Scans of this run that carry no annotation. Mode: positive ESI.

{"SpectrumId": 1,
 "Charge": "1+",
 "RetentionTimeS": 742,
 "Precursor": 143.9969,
 "mass_to_charge": [56.965, 70.013, 79.018, 84.960, 85.040, 88.023, 102.970, 116.972, 121.966, 122.019],
 "int": [949, 1976, 10000, 3989, 1246, 4736, 790, 955, 5244, 2360]}

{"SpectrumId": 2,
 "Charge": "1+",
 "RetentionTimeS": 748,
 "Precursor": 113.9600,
 "mass_to_charge": [55.935, 71.029, 71.930, 72.937, 80.035, 90.001, 90.948, 91.001, 99.006, 100.006],
 "int": [666, 10000, 728, 2625, 2426, 2139, 943, 2446, 1316, 948]}

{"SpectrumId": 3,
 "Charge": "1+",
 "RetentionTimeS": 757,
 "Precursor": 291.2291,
 "mass_to_charge": [91.927, 151.180, 227.938, 245.950, 291.229],
 "int": [647, 723, 1165, 652, 10000]}

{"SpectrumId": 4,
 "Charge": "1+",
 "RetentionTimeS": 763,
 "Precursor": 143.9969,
 "mass_to_charge": [56.965, 62.929, 70.013, 79.018, 84.960, 85.040, 88.023, 116.972, 121.966, 122.019],
 "int": [1084, 947, 1875, 10000, 4578, 1495, 5312, 1230, 6611, 2080]}

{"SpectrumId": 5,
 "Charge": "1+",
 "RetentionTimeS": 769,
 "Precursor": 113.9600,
 "mass_to_charge": [71.029, 71.930, 72.937, 80.035, 90.001, 90.948, 91.001, 99.006, 100.006, 100.024],
 "int": [10000, 595, 2229, 1917, 2234, 950, 2330, 1158, 583, 445]}

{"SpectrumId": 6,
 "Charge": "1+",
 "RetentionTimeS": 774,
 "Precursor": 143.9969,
 "mass_to_charge": [56.965, 62.929, 70.013, 79.018, 84.960, 85.040, 88.023, 116.972, 121.966, 122.019],
 "int": [823, 524, 1969, 10000, 2798, 992, 4985, 784, 4543, 1334]}

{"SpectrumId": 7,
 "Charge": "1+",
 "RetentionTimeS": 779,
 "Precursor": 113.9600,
 "mass_to_charge": [55.935, 71.029, 71.930, 72.937, 80.035, 90.001, 90.948, 91.001, 99.006, 100.006],
 "int": [548, 10000, 547, 2571, 1587, 2744, 1133, 2489, 1017, 564]}

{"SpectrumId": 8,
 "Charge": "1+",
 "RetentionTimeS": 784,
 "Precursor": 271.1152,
 "mass_to_charge": [57.071, 93.876, 112.087, 192.911, 225.221, 248.900, 271.115],
 "int": [751, 757, 602, 2759, 1493, 839, 10000]}

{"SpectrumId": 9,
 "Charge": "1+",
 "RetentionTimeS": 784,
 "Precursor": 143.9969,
 "mass_to_charge": [56.965, 62.929, 70.013, 79.018, 84.960, 85.040, 88.023, 116.972, 121.966, 122.019],
 "int": [939, 742, 1840, 10000, 3271, 1086, 4919, 775, 5493, 1497]}

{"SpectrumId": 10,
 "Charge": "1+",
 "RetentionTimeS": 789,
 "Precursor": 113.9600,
 "mass_to_charge": [55.935, 71.029, 71.930, 72.937, 80.035, 90.001, 90.948, 91.001, 99.006, 100.006],
 "int": [580, 10000, 660, 2454, 2058, 2771, 1081, 2474, 1548, 899]}

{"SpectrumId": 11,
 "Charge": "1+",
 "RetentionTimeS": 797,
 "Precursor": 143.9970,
 "mass_to_charge": [56.965, 62.929, 70.013, 79.018, 84.960, 85.040, 88.023, 116.972, 121.966, 122.019],
 "int": [884, 585, 1769, 10000, 2571, 996, 4629, 721, 4387, 1030]}

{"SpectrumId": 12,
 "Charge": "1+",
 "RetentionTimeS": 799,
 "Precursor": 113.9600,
 "mass_to_charge": [55.935, 71.029, 71.930, 72.937, 80.035, 90.001, 90.948, 91.001, 99.006, 100.006],
 "int": [394, 10000, 855, 2866, 2394, 2861, 987, 3037, 1440, 1287]}

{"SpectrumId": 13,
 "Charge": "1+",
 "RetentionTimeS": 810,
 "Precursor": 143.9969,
 "mass_to_charge": [56.965, 62.929, 70.013, 79.018, 84.960, 85.040, 88.023, 116.972, 121.966, 122.019],
 "int": [956, 857, 1522, 10000, 3494, 1357, 4919, 1132, 6479, 1500]}

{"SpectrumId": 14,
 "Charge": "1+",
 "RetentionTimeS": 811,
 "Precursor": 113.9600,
 "mass_to_charge": [71.029, 71.930, 72.937, 80.035, 90.001, 90.948, 91.001, 99.006, 100.006, 100.024],
 "int": [10000, 803, 2537, 2256, 2578, 1107, 2959, 1643, 1073, 461]}

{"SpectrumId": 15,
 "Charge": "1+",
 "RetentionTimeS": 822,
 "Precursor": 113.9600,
 "mass_to_charge": [55.935, 71.029, 71.930, 72.937, 80.035, 90.001, 90.948, 91.001, 99.006, 100.006],
 "int": [576, 10000, 586, 2332, 2086, 2178, 1065, 2732, 1432, 1036]}

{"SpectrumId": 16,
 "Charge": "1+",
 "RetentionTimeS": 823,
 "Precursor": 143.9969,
 "mass_to_charge": [56.965, 62.929, 70.013, 79.018, 84.960, 85.040, 88.023, 116.972, 121.966, 122.019],
 "int": [1022, 983, 1754, 10000, 3284, 1351, 5049, 1153, 6401, 1234]}

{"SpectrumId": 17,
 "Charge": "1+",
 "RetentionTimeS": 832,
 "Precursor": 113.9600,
 "mass_to_charge": [62.024, 71.029, 71.930, 72.937, 80.035, 90.001, 90.948, 91.001, 99.006, 100.006],
 "int": [659, 10000, 786, 2439, 2040, 2737, 1123, 2710, 1705, 1017]}

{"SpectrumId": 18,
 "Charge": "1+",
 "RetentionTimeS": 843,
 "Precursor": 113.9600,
 "mass_to_charge": [62.024, 71.029, 71.930, 72.937, 80.035, 90.001, 90.948, 91.001, 99.006, 100.006],
 "int": [453, 10000, 786, 2456, 2162, 2314, 1071, 2423, 2072, 1318]}

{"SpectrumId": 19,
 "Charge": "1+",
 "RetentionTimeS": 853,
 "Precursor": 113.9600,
 "mass_to_charge": [62.024, 71.029, 71.930, 72.937, 80.035, 90.001, 90.948, 91.001, 99.006, 100.006],
 "int": [600, 10000, 649, 2133, 1876, 2917, 947, 2786, 1642, 1366]}

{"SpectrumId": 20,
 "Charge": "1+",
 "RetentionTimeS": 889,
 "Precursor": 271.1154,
 "mass_to_charge": [50.070, 79.019, 84.960, 201.112, 213.003, 248.901, 271.115],
 "int": [489, 490, 581, 591, 639, 776, 10000]}

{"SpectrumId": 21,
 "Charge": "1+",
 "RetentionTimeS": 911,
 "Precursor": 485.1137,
 "mass_to_charge": [71.086, 73.029, 89.060, 133.086, 142.074, 485.114],
 "int": [807, 1763, 784, 982, 510, 10000]}

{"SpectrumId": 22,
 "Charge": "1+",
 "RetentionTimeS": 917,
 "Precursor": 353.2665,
 "mass_to_charge": [50.015, 69.909, 80.948, 81.915, 89.052, 157.977, 181.097, 184.779, 230.140, 353.267],
 "int": [543, 549, 844, 587, 608, 637, 649, 706, 5571, 10000]}

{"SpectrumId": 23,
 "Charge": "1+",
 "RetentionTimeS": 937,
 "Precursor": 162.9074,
 "mass_to_charge": [72.937, 84.960, 105.033, 116.966, 121.016, 122.072, 131.974, 139.027, 139.982, 140.030],
 "int": [2031, 10000, 2072, 2106, 2037, 1313, 1294, 1869, 7033, 1169]}

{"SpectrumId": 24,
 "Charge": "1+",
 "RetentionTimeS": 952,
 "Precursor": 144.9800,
 "mass_to_charge": [59.061, 62.929, 81.015, 84.960, 85.040, 103.956, 116.972, 118.968, 121.966, 144.982],
 "int": [332, 1439, 386, 895, 776, 1051, 496, 336, 10000, 381]}

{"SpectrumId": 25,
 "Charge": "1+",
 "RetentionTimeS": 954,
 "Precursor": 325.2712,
 "mass_to_charge": [52.000, 60.003, 325.271],
 "int": [623, 527, 10000]}

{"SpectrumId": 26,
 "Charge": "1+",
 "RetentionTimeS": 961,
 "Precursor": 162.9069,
 "mass_to_charge": [84.960, 105.034, 113.964, 121.016, 121.077, 135.902, 139.028, 139.983, 140.030],
 "int": [9171, 10000, 4526, 2208, 2271, 2117, 3489, 9021, 2545]}

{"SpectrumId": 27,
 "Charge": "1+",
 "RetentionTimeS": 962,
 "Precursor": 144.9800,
 "mass_to_charge": [59.061, 62.929, 81.014, 84.960, 85.040, 103.956, 116.972, 118.968, 121.966, 144.982],
 "int": [365, 1586, 276, 898, 789, 1027, 547, 299, 10000, 389]}

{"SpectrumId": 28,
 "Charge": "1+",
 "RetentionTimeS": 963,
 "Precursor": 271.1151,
 "mass_to_charge": [57.070, 66.067, 102.091, 148.086, 160.123, 160.991, 271.115],
 "int": [345, 392, 448, 479, 320, 411, 10000]}

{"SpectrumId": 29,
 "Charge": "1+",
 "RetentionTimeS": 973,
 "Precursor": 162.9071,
 "mass_to_charge": [82.026, 84.960, 105.034, 113.955, 113.964, 116.966, 121.016, 122.072, 139.027, 139.983],
 "int": [1558, 10000, 5932, 1745, 3186, 3337, 2517, 2521, 3638, 9556]}

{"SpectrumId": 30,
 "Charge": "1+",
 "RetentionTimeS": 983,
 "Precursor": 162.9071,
 "mass_to_charge": [84.960, 90.948, 105.034, 113.964, 116.966, 121.016, 139.027, 139.982],
 "int": [8892, 2473, 8967, 3666, 2436, 4822, 3309, 10000]}

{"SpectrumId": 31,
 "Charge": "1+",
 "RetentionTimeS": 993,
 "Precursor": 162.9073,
 "mass_to_charge": [55.935, 84.960, 105.033, 113.964, 131.975, 139.982],
 "int": [1434, 10000, 6745, 2502, 2656, 8675]}

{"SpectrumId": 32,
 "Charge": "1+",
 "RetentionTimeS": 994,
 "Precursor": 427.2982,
 "mass_to_charge": [80.948, 208.176, 353.424, 427.297],
 "int": [741, 781, 690, 10000]}

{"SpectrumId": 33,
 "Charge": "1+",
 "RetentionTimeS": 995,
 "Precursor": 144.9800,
 "mass_to_charge": [59.061, 62.929, 81.014, 84.960, 85.040, 103.956, 116.972, 118.968, 121.966, 144.982],
 "int": [301, 1667, 213, 426, 640, 1046, 373, 174, 10000, 331]}

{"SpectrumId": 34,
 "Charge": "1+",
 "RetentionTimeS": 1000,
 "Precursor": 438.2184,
 "mass_to_charge": [55.935, 72.937, 90.948, 113.964, 129.972, 131.987, 141.959, 151.977, 159.969, 310.158],
 "int": [2700, 3394, 4216, 6738, 1539, 1580, 9956, 1940, 10000, 4517]}

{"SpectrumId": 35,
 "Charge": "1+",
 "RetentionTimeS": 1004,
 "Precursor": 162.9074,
 "mass_to_charge": [81.919, 84.960, 105.034, 113.964, 121.016, 122.071, 139.026, 139.983],
 "int": [1347, 3476, 10000, 2127, 3777, 2213, 2758, 3539]}

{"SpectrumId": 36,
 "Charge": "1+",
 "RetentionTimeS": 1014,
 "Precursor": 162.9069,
 "mass_to_charge": [70.947, 84.960, 90.977, 100.926, 105.034, 121.016, 139.027, 139.982],
 "int": [2207, 8955, 3203, 1997, 8088, 3644, 10000, 9525]}

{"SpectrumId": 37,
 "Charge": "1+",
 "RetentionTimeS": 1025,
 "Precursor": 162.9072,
 "mass_to_charge": [84.960, 90.977, 105.034, 113.964, 116.973, 121.016, 122.071, 139.982],
 "int": [4634, 5085, 10000, 6814, 5471, 8211, 6917, 8030]}

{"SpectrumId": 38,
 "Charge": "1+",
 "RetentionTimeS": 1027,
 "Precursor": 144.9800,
 "mass_to_charge": [59.061, 62.929, 81.014, 84.960, 85.040, 103.956, 116.972, 118.967, 121.966, 144.982],
 "int": [378, 1714, 145, 320, 620, 1014, 323, 242, 10000, 419]}

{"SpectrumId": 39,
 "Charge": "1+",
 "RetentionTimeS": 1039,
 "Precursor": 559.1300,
 "mass_to_charge": [62.953, 68.920, 71.096, 204.829, 394.324, 512.220, 559.131],
 "int": [332, 305, 345, 365, 391, 415, 10000]}

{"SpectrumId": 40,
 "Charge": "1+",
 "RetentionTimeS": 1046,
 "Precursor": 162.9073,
 "mass_to_charge": [84.960, 105.034, 113.882, 113.964, 114.887, 121.016, 122.071, 139.027, 139.982],
 "int": [4265, 10000, 4026, 9832, 3678, 6880, 8996, 9012, 4607]}

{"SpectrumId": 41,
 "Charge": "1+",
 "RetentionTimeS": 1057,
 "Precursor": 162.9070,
 "mass_to_charge": [84.960, 90.977, 105.034, 113.964, 115.896, 121.016, 121.076, 139.027, 139.982],
 "int": [6332, 5247, 9216, 6691, 5452, 10000, 4852, 9848, 6098]}

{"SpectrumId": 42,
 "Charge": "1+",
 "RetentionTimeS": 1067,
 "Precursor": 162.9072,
 "mass_to_charge": [53.965, 55.917, 65.087, 90.977, 105.034, 113.964, 121.016, 139.027, 145.064],
 "int": [1806, 1874, 1756, 2810, 5360, 4828, 4293, 10000, 2399]}

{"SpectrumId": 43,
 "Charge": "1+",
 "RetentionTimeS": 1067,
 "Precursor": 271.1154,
 "mass_to_charge": [124.087, 126.890, 137.049, 160.895, 271.115],
 "int": [421, 281, 271, 260, 10000]}

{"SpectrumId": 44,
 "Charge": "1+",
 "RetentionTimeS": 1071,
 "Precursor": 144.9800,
 "mass_to_charge": [59.061, 62.929, 84.960, 85.040, 103.956, 116.972, 118.967, 121.966, 122.970, 144.982],
 "int": [320, 1658, 121, 593, 1075, 230, 208, 10000, 151, 400]}

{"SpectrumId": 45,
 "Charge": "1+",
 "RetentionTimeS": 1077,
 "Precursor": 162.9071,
 "mass_to_charge": [55.924, 84.960, 90.977, 105.034, 121.016, 122.072, 134.038, 139.027, 139.982, 153.859],
 "int": [4618, 5814, 10000, 5824, 8432, 4963, 4338, 8642, 5899, 4949]}

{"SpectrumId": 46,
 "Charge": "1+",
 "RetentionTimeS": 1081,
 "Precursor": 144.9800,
 "mass_to_charge": [59.061, 62.929, 84.960, 85.040, 103.956, 116.972, 118.967, 121.966, 122.970, 144.982],
 "int": [299, 1707, 108, 530, 1026, 267, 145, 10000, 142, 375]}

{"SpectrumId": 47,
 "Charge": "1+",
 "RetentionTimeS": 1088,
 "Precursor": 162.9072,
 "mass_to_charge": [65.089, 90.976, 97.926, 105.034, 113.964, 121.016, 122.072, 131.975, 139.027],
 "int": [2047, 3398, 1918, 8018, 2295, 10000, 3548, 2034, 4795]}

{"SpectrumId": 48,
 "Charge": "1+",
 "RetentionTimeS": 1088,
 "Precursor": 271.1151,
 "mass_to_charge": [135.003, 137.897, 190.783, 271.115],
 "int": [528, 358, 336, 10000]}

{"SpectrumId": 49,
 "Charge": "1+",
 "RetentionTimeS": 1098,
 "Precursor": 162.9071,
 "mass_to_charge": [52.954, 90.977, 105.034, 121.016, 122.072, 139.027, 140.016],
 "int": [1930, 8846, 10000, 9939, 3700, 5248, 2483]}

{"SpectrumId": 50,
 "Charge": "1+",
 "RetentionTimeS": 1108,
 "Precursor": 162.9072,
 "mass_to_charge": [59.903, 72.103, 90.977, 105.034, 116.972, 121.016, 122.071, 139.027],
 "int": [1599, 1859, 7562, 7981, 2048, 8515, 2711, 10000]}

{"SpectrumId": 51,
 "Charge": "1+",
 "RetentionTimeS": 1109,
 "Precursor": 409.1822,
 "mass_to_charge": [57.070, 59.991, 90.977, 116.053, 140.067, 172.116, 173.118, 204.088, 287.914, 320.043],
 "int": [3804, 1888, 468, 5942, 351, 10000, 425, 2134, 305, 330]}

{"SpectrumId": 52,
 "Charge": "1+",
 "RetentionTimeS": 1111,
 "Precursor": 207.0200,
 "mass_to_charge": [80.948, 84.960, 115.964, 133.975, 143.997, 148.087, 165.114, 165.991, 166.097, 184.001],
 "int": [950, 2634, 10000, 3140, 926, 969, 3271, 1005, 1085, 1449]}

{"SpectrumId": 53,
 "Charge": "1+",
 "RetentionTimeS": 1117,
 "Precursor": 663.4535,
 "mass_to_charge": [57.070, 59.049, 327.077, 383.140, 439.203, 495.266, 496.270, 551.325, 552.333, 607.386],
 "int": [3154, 543, 2439, 4646, 5693, 10000, 1071, 4688, 690, 2264]}

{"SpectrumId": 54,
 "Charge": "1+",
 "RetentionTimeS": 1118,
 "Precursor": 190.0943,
 "mass_to_charge": [73.029, 84.044, 104.008, 107.060, 108.904, 121.966, 125.071, 148.087, 149.023, 190.096],
 "int": [2703, 904, 1743, 3047, 954, 943, 2426, 1848, 755, 10000]}

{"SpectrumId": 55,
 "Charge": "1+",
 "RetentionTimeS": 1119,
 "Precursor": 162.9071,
 "mass_to_charge": [90.977, 105.034, 113.964, 121.016, 121.076, 122.071, 123.079, 129.954, 139.027],
 "int": [5613, 8981, 2934, 10000, 2394, 3730, 3618, 2467, 5569]}

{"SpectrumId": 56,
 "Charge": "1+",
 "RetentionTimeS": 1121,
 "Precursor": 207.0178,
 "mass_to_charge": [80.948, 84.960, 115.964, 124.087, 133.975, 148.087, 165.114, 166.097, 184.002, 190.097],
 "int": [931, 2546, 10000, 713, 3267, 1136, 2717, 685, 1294, 726]}

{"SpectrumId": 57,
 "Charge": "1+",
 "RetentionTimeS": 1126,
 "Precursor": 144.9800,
 "mass_to_charge": [59.061, 62.929, 85.040, 103.956, 116.972, 118.967, 121.966, 122.970, 144.982],
 "int": [277, 1735, 435, 1049, 158, 127, 10000, 132, 393]}

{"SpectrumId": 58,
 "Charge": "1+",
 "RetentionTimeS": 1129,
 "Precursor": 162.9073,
 "mass_to_charge": [90.977, 105.034, 113.964, 117.040, 121.016, 139.027],
 "int": [8963, 5000, 2568, 2282, 10000, 8215]}

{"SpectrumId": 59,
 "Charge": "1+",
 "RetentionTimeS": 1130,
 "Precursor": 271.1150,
 "mass_to_charge": [82.945, 135.002, 148.087, 218.861, 225.110, 230.140, 271.115],
 "int": [224, 1400, 296, 235, 562, 430, 10000]}

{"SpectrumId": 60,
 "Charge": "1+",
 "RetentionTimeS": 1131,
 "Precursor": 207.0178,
 "mass_to_charge": [80.948, 84.960, 115.964, 124.088, 133.975, 148.087, 165.114, 165.991, 166.098, 184.002],
 "int": [836, 1516, 10000, 763, 2981, 938, 2712, 647, 654, 1091]}

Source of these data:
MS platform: Q-Exactive plus
Sample: run type: blank; method: MS1 resolution 17K, TOP4
Study: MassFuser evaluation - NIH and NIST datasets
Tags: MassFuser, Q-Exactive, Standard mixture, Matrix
